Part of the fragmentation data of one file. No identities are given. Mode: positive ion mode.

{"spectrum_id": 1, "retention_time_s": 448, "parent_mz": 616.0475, "mz": [133.0860, 155.0701, 177.1121, 195.1229, 221.1382, 239.1489, 283.1749, 309.1900, 327.2011, 371.2273, 415.2535, 459.2805, 503.3055, 533.8845, 547.3336, 566.4288, 604.6967, 610.3720, 616.0474], "ab": [0.39, 0.04, 0.20, 0.05, 0.06, 0.06, 0.06, 0.03, 0.06, 0.05, 0.05, 0.06, 0.06, 0.06, 0.06, 0.03, 0.57, 1.00, 0.24]}

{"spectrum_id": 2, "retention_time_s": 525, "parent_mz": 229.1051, "mz": [55.0549, 69.0341, 72.0450, 81.0704, 85.9460, 91.0546, 95.0495, 105.0702, 109.0287, 115.0544, 121.0650, 129.0700, 130.1226, 143.0856, 145.1012, 155.0602, 158.1091, 173.0962, 187.1118, 201.1273], "ab": [0.35, 0.45, 0.19, 0.25, 0.16, 0.38, 0.23, 0.38, 0.38, 0.25, 0.32, 0.41, 0.28, 0.50, 0.26, 0.23, 0.27, 0.82, 0.85, 1.00]}

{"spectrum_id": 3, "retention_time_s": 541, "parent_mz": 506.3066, "mz": [73.0289, 83.0497, 89.0602, 93.0702, 99.0444, 111.0443, 121.0755, 125.0963, 133.0860, 155.0704, 177.1121, 199.1330, 215.1278, 241.1345, 259.1539, 283.1758, 287.1488, 303.1801, 347.2068, 378.7222, 400.7360, 414.2343, 444.7614, 480.2747, 488.7880, 497.7933, 506.3062], "ab": [0.07, 0.10, 0.46, 0.03, 0.20, 0.13, 0.23, 0.13, 0.28, 0.08, 0.12, 0.10, 1.00, 0.06, 0.10, 0.03, 0.03, 0.08, 0.04, 0.04, 0.07, 0.07, 0.06, 0.19, 0.57, 0.36, 0.30]}

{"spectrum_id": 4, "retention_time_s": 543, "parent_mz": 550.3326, "mz": [89.0602, 99.0444, 107.0859, 111.0443, 121.0755, 125.0963, 133.0860, 155.0702, 177.1121, 215.1277, 259.1538, 283.1752, 303.1799, 347.2061, 357.2114, 400.7352, 422.7498, 436.2480, 458.2614, 488.7874, 532.8143, 550.3326], "ab": [0.48, 0.17, 0.03, 0.11, 0.21, 0.10, 0.30, 0.07, 0.13, 1.00, 0.11, 0.05, 0.08, 0.05, 0.02, 0.05, 0.06, 0.05, 0.05, 0.03, 0.46, 0.88]}

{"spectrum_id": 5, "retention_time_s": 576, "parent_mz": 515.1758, "mz": [89.0596, 107.0494, 121.0285, 128.0833, 133.0860, 229.1434, 273.0908, 363.1012, 403.1328, 457.1429, 497.8119], "ab": [0.05, 0.05, 0.03, 0.04, 0.03, 0.06, 0.03, 0.03, 0.03, 1.00, 0.04]}

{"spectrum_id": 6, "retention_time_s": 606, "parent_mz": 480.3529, "mz": [57.0342, 60.0451, 69.0341, 74.0606, 84.0449, 97.0288, 102.0553, 110.0604, 114.0551, 122.0602, 126.0549, 138.0551, 144.0655, 170.0808, 188.0916, 206.1022, 265.2526, 282.2781, 308.2944, 339.2891, 444.3316, 462.3421], "ab": [0.07, 0.13, 0.09, 0.12, 0.14, 0.13, 0.05, 0.04, 0.04, 0.03, 0.05, 0.04, 0.05, 0.04, 0.07, 0.32, 0.03, 0.03, 0.15, 0.42, 0.29, 1.00]}

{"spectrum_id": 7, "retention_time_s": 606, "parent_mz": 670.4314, "mz": [149.1321, 155.0699, 177.1121, 195.1225, 221.1384, 239.1488, 261.2212, 279.2316, 305.2466, 323.2578, 371.2272, 415.2527, 459.2796, 503.3059, 547.3316, 573.4874, 608.3834, 629.9855, 647.4084, 653.0806, 659.0872], "ab": [0.04, 0.04, 0.19, 0.04, 0.07, 0.07, 0.07, 0.26, 0.05, 0.87, 0.07, 0.07, 0.07, 0.07, 0.08, 0.07, 0.06, 0.05, 0.09, 0.42, 1.00]}

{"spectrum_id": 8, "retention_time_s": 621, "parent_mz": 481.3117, "mz": [57.0705, 62.0607, 69.0704, 74.0606, 84.0448, 95.0860, 109.1014, 123.1170, 126.0552, 135.1169, 155.0103, 206.1022, 309.2982, 339.2891, 462.3422], "ab": [0.12, 0.44, 0.14, 0.15, 0.22, 0.19, 0.09, 0.06, 0.06, 0.06, 0.11, 0.29, 0.14, 1.00, 0.84]}

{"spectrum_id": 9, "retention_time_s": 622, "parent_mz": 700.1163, "mz": [162.1324, 177.1120, 195.1226, 221.1382, 239.1486, 261.2210, 279.2316, 300.2011, 305.2468, 323.2577, 371.2270, 415.2526, 459.2797, 507.2780, 551.3054, 603.5342, 676.7590, 682.4327, 688.4375, 700.1161], "ab": [0.03, 0.16, 0.04, 0.06, 0.05, 0.05, 0.28, 0.03, 0.03, 0.77, 0.06, 0.07, 0.07, 0.05, 0.06, 0.05, 0.08, 0.40, 0.87, 1.00]}

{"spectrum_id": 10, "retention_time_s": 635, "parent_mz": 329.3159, "mz": [57.0706, 69.0705, 71.0861, 81.0704, 85.1016, 87.0445, 95.0859, 109.0651, 123.0805, 268.2632, 293.2108, 329.3159], "ab": [0.12, 0.05, 0.08, 0.05, 0.05, 0.05, 0.07, 0.03, 0.04, 1.00, 0.06, 0.31]}

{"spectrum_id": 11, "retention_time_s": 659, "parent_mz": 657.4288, "mz": [95.0859, 99.0444, 111.0443, 117.0911, 123.1169, 133.0859, 135.1168, 147.1166, 155.0702, 177.1120, 199.0963, 221.1383, 243.2104, 261.2211, 279.2316, 305.2471, 323.2577, 339.2522, 359.7148, 639.9103], "ab": [0.06, 0.07, 0.06, 0.04, 0.03, 0.23, 0.03, 0.02, 0.05, 0.10, 0.02, 0.03, 0.02, 0.04, 0.13, 0.04, 1.00, 0.02, 0.02, 0.42]}

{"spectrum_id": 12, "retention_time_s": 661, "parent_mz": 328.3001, "mz": [60.0451, 67.0548, 71.0861, 74.0606, 81.0704, 91.0546, 95.0859, 98.9845, 107.0858, 121.1013, 125.0961, 133.0861, 268.2630, 275.2005, 310.3101], "ab": [0.11, 0.05, 0.10, 1.00, 0.07, 0.06, 0.05, 0.04, 0.05, 0.02, 0.02, 0.03, 0.03, 0.05, 0.13]}

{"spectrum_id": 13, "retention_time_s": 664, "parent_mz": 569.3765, "mz": [81.0704, 89.0601, 95.0859, 99.0444, 109.1015, 122.0652, 129.0544, 133.0860, 155.0702, 177.1121, 221.1382, 261.2211, 279.2317, 305.1595, 323.2578, 437.2379, 542.8531, 551.8582, 569.3765], "ab": [0.10, 0.30, 0.10, 0.10, 0.09, 0.05, 0.03, 0.21, 0.06, 0.09, 0.05, 0.06, 0.25, 0.04, 1.00, 0.02, 0.12, 0.52, 0.24]}

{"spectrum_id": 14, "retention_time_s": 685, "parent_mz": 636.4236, "mz": [95.0859, 99.0443, 111.0443, 117.0912, 133.0859, 149.1322, 155.0702, 160.1172, 177.1121, 195.1227, 236.1490, 245.2259, 263.2366, 283.1744, 307.2628, 325.2733, 343.2841, 375.2013, 456.3682, 474.3786, 594.3711, 609.8999, 618.9052, 627.9105, 636.4258], "ab": [0.05, 0.07, 0.06, 0.04, 0.22, 0.02, 0.04, 0.03, 0.10, 0.04, 0.10, 0.04, 0.05, 0.03, 0.13, 0.79, 0.06, 0.02, 0.04, 0.16, 0.08, 0.14, 0.25, 0.16, 1.00]}

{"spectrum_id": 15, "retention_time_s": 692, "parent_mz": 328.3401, "mz": [57.0706, 71.0861, 85.1016, 93.0701, 186.2215], "ab": [1.00, 0.38, 0.15, 0.10, 0.56]}

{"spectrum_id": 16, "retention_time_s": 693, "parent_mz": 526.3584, "mz": [81.0703, 89.0601, 104.1073, 109.1014, 123.1168, 133.0859, 141.1275, 155.0701, 177.1121, 184.0733, 199.1330, 245.2258, 263.2368, 281.2479, 307.2627, 325.2734, 343.2842, 368.7203, 499.8344, 508.8398], "ab": [0.17, 0.46, 0.31, 0.14, 0.09, 0.30, 0.06, 0.11, 0.12, 0.35, 0.07, 0.07, 0.07, 0.06, 0.14, 1.00, 0.08, 0.06, 0.21, 0.25]}

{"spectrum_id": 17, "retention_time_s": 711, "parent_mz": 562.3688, "mz": [81.0704, 89.0602, 95.0859, 99.0444, 109.1015, 121.1014, 133.0860, 137.1325, 147.1168, 155.1431, 177.1124, 245.2263, 263.2369, 307.2630, 325.2736, 367.3574, 521.8484, 536.3365, 544.8500, 562.3690], "ab": [0.23, 0.43, 0.21, 0.14, 0.19, 0.12, 0.33, 0.07, 0.07, 0.10, 0.13, 0.12, 0.14, 0.60, 0.40, 0.05, 0.25, 0.15, 1.00, 0.58]}

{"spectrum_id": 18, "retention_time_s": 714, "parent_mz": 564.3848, "mz": [81.0704, 89.0601, 95.0859, 109.1014, 121.1014, 133.0860, 149.1324, 161.1325, 177.1121, 179.1793, 199.1334, 221.1384, 245.2263, 282.2788, 307.2628, 310.3100, 325.2734, 353.2169, 467.3731, 523.8632, 546.8660], "ab": [0.23, 0.69, 0.20, 0.12, 0.13, 0.52, 0.08, 0.07, 0.24, 0.05, 0.04, 0.09, 0.14, 0.65, 0.70, 0.71, 0.67, 0.05, 0.10, 0.26, 1.00]}

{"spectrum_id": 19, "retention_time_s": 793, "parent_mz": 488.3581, "mz": [85.1015, 89.0601, 95.0859, 123.0806, 165.1273, 251.1639], "ab": [0.74, 0.86, 0.99, 0.91, 0.88, 1.00]}

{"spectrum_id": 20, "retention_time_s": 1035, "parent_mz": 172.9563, "mz": [72.0449, 89.0714, 106.0654, 117.0576, 130.9664, 132.0808], "ab": [1.00, 0.71, 0.31, 0.45, 0.44, 0.61]}
